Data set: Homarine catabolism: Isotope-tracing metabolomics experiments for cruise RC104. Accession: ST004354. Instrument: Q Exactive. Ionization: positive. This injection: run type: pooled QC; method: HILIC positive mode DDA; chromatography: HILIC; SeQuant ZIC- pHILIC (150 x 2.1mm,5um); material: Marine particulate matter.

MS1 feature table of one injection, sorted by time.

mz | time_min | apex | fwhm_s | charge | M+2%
242.1387 | 2.40 | 1.1e4 | 9 | - | -
245.1384 | 2.42 | 7.0e4 | 5 | - | -
204.1232 | 2.42 | 6.7e4 | 7 | - | -
314.1808 | 2.42 | 5.0e4 | 9 | - | -
101.0602 | 2.42 | 4.4e4 | 5 | - | -
184.1333 | 2.42 | 4.3e4 | 8 | - | -
169.0860 | 2.42 | 4.2e4 | 8 | - | -
273.0735 | 2.42 | 4.0e4 | 4 | - | -
60.0645 | 2.42 | 3.6e4 | 25 | - | -
211.1078 | 2.42 | 3.1e4 | 5 | - | -
246.1336 | 2.42 | 3.0e4 | 8 | - | -
374.2173 | 2.42 | 2.9e4 | 9 | - | -
132.0657 | 2.42 | 2.7e4 | 9 | - | -
83.0498 | 2.42 | 2.7e4 | 5 | - | -
95.0497 | 2.42 | 2.6e4 | 58 | - | -
88.0399 | 2.42 | 2.5e4 | 7 | - | -
186.1126 | 2.42 | 2.4e4 | 9 | - | -
152.0707 | 2.42 | 2.4e4 | 11 | - | -
125.0711 | 2.42 | 2.4e4 | 28 | - | -
150.0761 | 2.42 | 2.3e4 | 5 | - | -
352.1602 | 2.42 | 2.3e4 | 6 | - | -
260.1494 | 2.42 | 2.3e4 | 17 | - | -
365.1954 | 2.42 | 2.2e4 | 7 | - | -
316.1754 | 2.42 | 2.2e4 | 14 | - | -
127.0756 | 2.42 | 2.1e4 | 4 | - | -
354.1760 | 2.42 | 2.1e4 | 5 | - | -
210.1125 | 2.42 | 2.1e4 | 9 | - | -
226.1437 | 2.42 | 2.0e4 | 9 | - | -
212.1282 | 2.42 | 2.0e4 | 12 | - | -
195.1018 | 2.42 | 2.0e4 | 11 | - | -
288.1918 | 2.42 | 2.0e4 | 9 | - | -
208.1081 | 2.42 | 1.9e4 | 7 | - | -
315.3006 | 2.42 | 1.9e4 | 37 | - | -
230.1387 | 2.42 | 1.9e4 | 24 | - | -
166.0864 | 2.42 | 1.9e4 | 12 | - | -
228.1595 | 2.42 | 1.8e4 | 9 | - | -
332.2067 | 2.42 | 1.7e4 | 46 | - | -
200.1283 | 2.42 | 1.7e4 | 33 | - | -
254.1598 | 2.42 | 1.6e4 | 20 | - | -
248.1493 | 2.42 | 1.5e4 | 17 | - | -
201.0759 | 2.42 | 1.5e4 | 10 | - | -
244.1180 | 2.42 | 1.5e4 | 37 | - | -
128.1072 | 2.42 | 1.5e4 | 43 | - | -
160.0969 | 2.42 | 1.5e4 | 15 | - | -
127.0867 | 2.42 | 1.4e4 | 27 | - | -
87.0446 | 2.42 | 1.4e4 | 59 | - | -
145.0972 | 2.42 | 1.4e4 | 17 | - | -
228.1231 | 2.42 | 1.4e4 | 21 | - | -
126.0915 | 2.42 | 1.2e4 | 37 | - | -
81.0705 | 2.42 | 1.2e4 | 14 | - | -
99.0445 | 2.44 | 6.8e4 | 8 | - | -
312.2017 | 2.44 | 3.3e4 | 7 | - | -
156.1020 | 2.44 | 2.7e4 | 15 | - | -
242.2227 | 2.44 | 2.7e4 | 86 | - | -
159.1129 | 2.44 | 2.3e4 | 17 | - | -
128.0708 | 2.44 | 2.2e4 | 11 | - | -
417.1731 | 2.44 | 2.1e4 | 7 | - | -
142.0864 | 2.44 | 2.0e4 | 30 | - | -
412.2177 | 2.44 | 2.0e4 | 8 | - | -
154.0863 | 2.44 | 1.6e4 | 27 | - | -
138.0663 | 2.44 | 1.5e4 | 68 | - | -
111.0557 | 2.46 | 4.6e4 | 29 | - | -
124.0413 | 2.46 | 2.1e4 | 24 | - | -
298.0968 | 2.46 | 1.9e4 | 21 | - | -
148.0969 | 2.46 | 1.5e4 | 21 | - | -
155.0815 | 2.46 | 1.1e4 | 28 | - | -
258.1813 | 2.49 | 2.7e4 | 43 | - | -
166.0463 | 2.49 | 1.4e4 | 43 | - | -
99.0922 | 2.49 | 9.8e3 | 65 | - | -
203.9557 | 2.49 | 7.9e3 | 29 | - | -
137.9839 | 2.51 | 1.4e4 | 37 | - | -
162.9845 | 2.51 | 1.2e4 | 27 | - | -
88.1127 | 2.51 | 1.1e4 | 63 | - | -
94.5460 | 2.51 | 1.0e4 | 69 | - | -
142.0518 | 2.51 | 7.2e3 | 53 | - | -
330.2638 | 2.51 | 6.9e3 | 31 | - | -
213.0944 | 2.51 | 6.8e3 | 27 | - | -
408.2228 | 2.54 | 3.6e4 | 18 | 1 | -
172.1526 | 2.54 | 7.0e3 | 7 | - | -
169.0972 | 2.54 | 6.9e3 | 10 | - | -
84.0580 | 2.56 | 3.2e4 | 15 | - | -
385.1470 | 2.56 | 9.1e3 | 10 | - | -
209.0521 | 2.56 | 8.2e3 | 44 | - | -
247.1653 | 2.56 | 7.7e3 | 175 | - | -
202.9216 | 2.56 | 6.6e3 | 24 | - | -
380.1915 | 2.58 | 2.5e4 | 20 | - | -
122.5473 | 2.58 | 2.3e4 | 74 | - | -
189.2074 | 2.58 | 1.5e4 | 34 | - | -
120.9725 | 2.58 | 1.2e4 | 38 | - | -
270.1547 | 2.58 | 8.9e3 | 24 | - | -
163.0754 | 2.58 | 7.6e3 | 16 | - | -
157.0286 | 2.58 | 7.0e3 | 91 | - | -
118.1229 | 2.58 | 6.9e3 | 31 | - | -
122.0065 | 2.61 | 1.4e4 | 49 | - | -
186.9441 | 2.61 | 1.2e4 | 53 | - | -
62.9825 | 2.63 | 3.6e4 | 190 | - | -
139.0867 | 2.63 | 2.0e4 | 34 | - | -
162.9291 | 2.63 | 6.6e3 | 13 | - | -
216.0665 | 2.66 | 6.8e3 | 9 | - | -
216.1596 | 2.66 | 6.7e3 | 10 | - | -
